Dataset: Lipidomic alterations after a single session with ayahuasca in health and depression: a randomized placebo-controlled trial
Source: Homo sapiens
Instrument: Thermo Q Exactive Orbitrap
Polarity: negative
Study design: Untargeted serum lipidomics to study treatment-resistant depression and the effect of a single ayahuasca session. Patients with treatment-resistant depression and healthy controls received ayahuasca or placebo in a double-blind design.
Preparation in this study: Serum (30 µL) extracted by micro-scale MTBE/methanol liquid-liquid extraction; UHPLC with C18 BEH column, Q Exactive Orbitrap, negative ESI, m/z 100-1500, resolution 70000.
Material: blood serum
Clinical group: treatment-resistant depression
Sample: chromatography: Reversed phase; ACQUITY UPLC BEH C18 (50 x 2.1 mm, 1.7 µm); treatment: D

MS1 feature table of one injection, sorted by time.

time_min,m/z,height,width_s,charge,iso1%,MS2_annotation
0.14,252.9147,5.8e5,6,-,-,
0.14,426.8794,5.2e5,6,1,23,
0.15,348.9025,9.8e5,7,-,-,
0.15,133.0142,8.0e5,11,-,-,Malic acid; C4H6O5 [M-H]-
0.35,424.8560,6.1e5,21,1,26,
0.36,348.8754,9.9e5,20,1,21,
0.37,346.8785,2.0e6,21,-,-,
0.38,412.8738,9.1e5,21,1,22,
0.43,313.9309,7.3e6,17,-,-,
0.43,235.9534,2.7e6,22,-,-,
0.44,315.9272,7.9e5,20,-,-,
0.48,469.8852,7.6e5,14,1,28,
0.48,295.9201,5.2e5,16,-,-,
0.51,391.9081,2.7e6,16,1,23,
0.52,314.9292,1.2e6,25,-,-,
0.52,373.8974,6.7e5,16,-,-,
0.53,434.8611,5.2e5,30,-,-,
0.56,355.9777,7.1e5,18,-,-,
0.59,380.0325,6.9e5,19,1,26,C16H9F3N3O3S-
0.64,468.2815,1.2e6,15,-,-,
0.66,374.8945,7.3e5,25,-,-,
0.69,169.9287,7.5e5,10,-,-,
0.70,146.9659,1.2e7,7,-,-,
0.70,167.9316,2.4e6,10,-,-,
0.71,119.9470,1.2e6,9,-,-,
0.72,223.9846,9.8e5,3,-,-,
0.74,268.9015,1.3e6,5,-,-,
0.74,132.8678,5.3e5,5,-,-,
0.75,279.9177,3.3e8,4,1,2,
0.75,187.0069,3.7e7,3,1,7,
0.75,172.9912,2.3e7,3,1,5,
0.75,139.0070,2.3e7,3,1,3,
0.75,582.8246,4.9e6,3,1,6,
0.75,280.9163,2.7e6,4,-,-,
0.75,126.9050,2.6e6,4,-,-,
0.75,146.9597,2.0e6,3,-,-,
0.75,353.0134,1.8e6,5,1,24,
0.75,373.1866,1.4e6,3,1,21,
0.75,134.8946,1.4e6,3,-,-,
0.75,212.0021,1.3e6,4,-,-,
0.75,211.9311,1.2e6,3,-,-,
0.75,280.9736,1.0e6,6,-,-,
0.75,203.0019,8.9e5,4,-,-,
0.75,178.9631,6.7e5,6,-,-,
0.75,245.0486,4.9e5,3,-,-,
0.75,130.9571,4.9e5,3,-,-,
0.76,208.9345,3.3e7,3,-,-,
0.76,210.9314,1.3e7,3,-,-,
0.76,167.0207,5.9e6,5,1,5,
0.76,209.9341,2.9e6,3,-,-,
0.76,250.9815,1.7e6,6,-,-,
0.76,441.2626,1.5e6,5,1,30,
0.76,145.0504,7.3e5,5,-,-,
0.76,165.0192,7.0e5,4,-,-,
0.76,154.9186,6.7e5,3,-,-,
0.76,283.9093,6.3e5,5,-,-,
0.76,212.9283,6.3e5,4,-,-,
0.76,252.9785,6.1e5,6,-,-,
0.76,390.9494,5.7e5,3,-,-,
0.76,118.9694,5.2e5,5,-,-,
0.76,312.9719,4.9e5,3,-,-,
0.77,286.9117,1.3e7,5,-,-,
0.77,288.9087,5.5e6,5,-,-,
0.77,287.9113,1.9e6,5,1,9,
0.77,116.9724,1.7e6,5,-,-,
0.77,334.8962,7.2e5,5,-,-,
0.77,270.8982,4.7e5,6,-,-,
0.78,364.8888,3.6e6,6,1,18,
0.78,313.9307,2.8e6,3,-,-,
0.78,142.0201,2.5e6,9,-,-,
0.78,346.8783,1.5e6,3,1,22,
0.78,391.9081,1.2e6,3,-,-,
0.78,370.8685,1.2e6,3,1,20,
0.78,442.8666,1.0e6,3,1,27,
0.78,223.9846,9.9e5,4,-,-,
0.78,200.9450,9.2e5,7,-,-,
0.80,127.0012,1.9e6,6,-,-,
0.80,271.9846,6.8e5,3,-,-,
0.80,121.9440,6.7e5,9,-,-,
0.81,119.9469,1.8e6,8,-,-,
0.82,245.1392,1.0e6,4,1,15,
0.83,531.3285,8.9e5,5,1,31,
0.87,242.1761,5.1e5,4,1,16,C13H24NO3-
0.88,293.1758,1.8e6,5,1,19,
0.89,387.0260,6.0e5,30,1,15,
0.91,142.0201,3.0e6,8,-,-,
0.92,127.0012,1.9e6,7,-,-,
0.93,314.9281,1.2e6,223,-,-,
0.94,305.0232,1.9e6,32,-,-,
0.95,215.0327,1.0e7,5,1,7,
0.95,242.0517,2.6e6,4,1,6,
0.95,179.0560,2.4e6,4,1,8,
0.95,265.1479,6.7e5,5,1,13,
0.95,161.0455,5.2e5,5,-,-,
0.97,277.1808,5.3e5,4,1,26,
0.98,142.0201,2.9e6,8,-,-,
0.98,127.0013,2.0e6,9,-,-,
0.98,141.0112,4.8e5,21,-,-,
0.99,297.1528,7.5e5,6,1,22,
1.03,435.2023,1.7e7,5,1,25,C23H31O8-
1.03,411.1578,3.5e6,5,1,26,
1.03,438.1768,2.8e6,5,1,23,
1.04,297.1343,8.9e5,5,1,18,C15H21O6-
1.04,421.1867,7.1e5,5,1,20,
1.07,453.1685,8.9e5,6,1,28,
1.08,477.2129,6.9e6,4,1,25,
1.08,311.1686,1.9e6,7,1,20,
1.08,480.1871,5.0e5,4,1,28,
1.09,142.0201,2.7e6,8,-,-,
1.09,127.0013,1.7e6,7,-,-,
1.10,143.1076,1.4e6,17,-,-,C8H15O2-
1.10,203.0826,5.4e5,7,1,14,
1.12,793.3807,6.7e5,5,1,51,
1.14,130.0873,1.0e6,8,1,6,
1.14,519.2231,6.5e5,5,1,36,
1.18,345.2028,4.9e5,5,-,-,
1.20,219.1057,5.1e5,5,-,-,
1.23,142.0201,2.4e6,5,-,-,
1.23,325.1841,1.7e6,9,1,22,
1.23,179.0712,8.3e5,4,1,11,
1.24,445.1866,8.2e5,5,1,26,
1.25,722.3184,5.5e5,5,1,56,
1.26,719.3437,9.9e5,5,1,49,
1.30,142.0201,2.3e6,18,-,-,
1.30,119.9470,1.1e6,25,-,-,
1.34,127.0012,1.5e6,4,-,-,
1.35,339.1997,1.1e6,10,1,17,
1.39,156.9907,4.3e6,25,1,4,
1.40,473.2178,1.8e6,16,1,29,
1.50,573.3391,1.8e6,5,1,28,
1.54,448.1741,1.8e6,5,1,22,
1.54,445.1995,1.2e6,4,1,20,
1.54,421.1552,9.7e5,5,1,22,
1.56,119.9470,1.1e6,8,-,-,
1.57,233.1033,5.3e5,4,-,-,
1.60,142.0201,2.1e6,6,-,-,
1.71,127.0012,1.5e6,5,-,-,
1.78,127.0012,1.4e6,5,-,-,
1.81,468.2814,1.1e6,53,1,27,
1.82,391.9081,5.7e5,44,-,-,
1.83,143.1076,1.4e6,44,-,-,C8H15O2-
1.87,119.9469,1.3e6,4,-,-,
1.90,254.9610,2.3e6,91,-,-,
1.90,143.9912,5.3e5,6,-,-,
1.90,209.0042,4.7e5,5,-,-,
1.91,141.0169,1.4e8,7,1,5,
1.91,305.0229,1.1e7,4,1,8,
1.91,223.0198,1.1e7,5,1,7,
1.91,387.0260,5.2e6,4,1,11,
1.91,127.0012,4.2e6,6,1,3,
1.91,469.0288,1.6e6,4,1,16,
1.91,358.9458,8.3e5,5,1,15,
1.91,336.9639,7.8e5,8,1,12,
1.91,291.0074,7.7e5,4,-,-,
1.91,396.9305,7.3e5,10,-,-,
1.91,551.0319,6.2e5,3,-,-,
1.91,373.0103,5.9e5,4,-,-,
1.91,381.0090,5.8e5,7,1,18,
1.91,418.9669,5.5e5,6,-,-,
1.91,418.9127,5.3e5,7,1,22,
1.91,440.9488,4.8e5,4,-,-,
1.92,276.9429,5.6e5,7,-,-,
1.96,146.9659,2.3e7,278,-,-,
1.97,119.9470,1.3e6,46,-,-,
2.07,277.2172,1.1e6,8,1,20,
2.13,127.0012,1.2e6,6,-,-,
2.17,227.2016,3.9e6,7,1,16,C14H27O2-
2.18,143.1076,1.6e6,8,-,-,C8H15O2-
2.22,327.2327,7.9e5,7,1,27,
2.23,143.1076,1.4e6,19,-,-,C8H15O2-
2.23,127.0012,1.2e6,5,-,-,
2.45,253.2173,1.8e6,7,1,16,
2.53,292.9458,6.8e5,95,-,-,
2.61,374.8944,7.5e5,156,-,-,
2.61,234.9214,6.1e5,153,-,-,
2.63,303.2328,2.3e6,7,1,19,
2.66,143.1076,1.5e6,13,-,-,C8H15O2-
2.66,370.8686,8.3e5,143,1,28,
2.74,119.9470,1.1e6,164,-,-,
2.75,205.1596,7.6e5,5,1,15,
2.93,279.2329,1.3e7,7,1,19,
2.93,232.9245,6.0e6,194,-,-,
2.93,361.2359,5.9e5,6,1,18,
2.93,375.2207,4.9e5,6,1,20,
2.95,310.9020,2.0e6,161,-,-,
2.95,292.8915,1.9e6,164,-,-,
2.95,233.9241,8.6e5,186,-,-,
2.95,434.8611,4.9e5,81,-,-,
3.15,301.1659,6.7e6,6,1,14,
3.15,361.1871,6.6e6,6,1,18,
3.28,167.9317,3.9e6,267,-,-,
3.28,169.9287,1.2e6,277,-,-,
3.29,209.9690,6.1e5,209,-,-,
3.34,456.9953,8.1e5,38,1,13,
3.39,217.0389,7.1e5,56,-,-,
3.39,270.9261,6.2e5,62,-,-,
3.41,374.9920,2.8e6,37,1,14,
3.43,201.0255,2.5e7,26,1,11,
3.43,283.0286,2.4e6,28,1,15,
3.43,359.0146,2.1e6,18,1,21,
